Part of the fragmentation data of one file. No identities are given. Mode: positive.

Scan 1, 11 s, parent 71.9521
42.034 65
42.211 5
44.050 98
53.039 12
55.055 79
55.934 33
56.050 16
57.057 72
70.066 7
70.200 5
71.953 100

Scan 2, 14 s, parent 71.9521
42.034 45
43.953 19
44.050 100
55.055 52
55.934 19
56.049 45
57.058 72
70.066 8
71.952 78

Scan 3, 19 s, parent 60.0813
42.034 11
43.018 29
44.050 100
45.058 22
60.080 8

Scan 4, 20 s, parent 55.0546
53.940 100
54.937 17
54.947 22
55.007 16

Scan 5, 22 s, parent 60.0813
42.034 13
43.019 55
44.050 100
45.058 13
60.081 45

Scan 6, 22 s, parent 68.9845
40.495 79
41.039 77
42.035 100
42.657 11
65.966 97
65.989 10
66.937 9

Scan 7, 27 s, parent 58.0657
42.035 63
56.050 25
58.065 100

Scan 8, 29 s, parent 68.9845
41.005 25
55.935 100

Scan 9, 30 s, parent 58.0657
42.034 81
43.042 100
43.068 5
58.065 54

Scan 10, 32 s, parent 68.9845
40.495 61
41.039 77
42.034 100
42.060 5
65.964 23

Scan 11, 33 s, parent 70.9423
43.017 8
43.055 17
53.938 36
55.935 47
70.942 100

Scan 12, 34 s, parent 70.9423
53.942 19
56.049 32
70.942 100

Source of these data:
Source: Homo sapiens
Mass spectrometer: 6545 Q-TOF LC/MS
Dataset: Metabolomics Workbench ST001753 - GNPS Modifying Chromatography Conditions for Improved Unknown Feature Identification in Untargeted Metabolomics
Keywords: GNPS
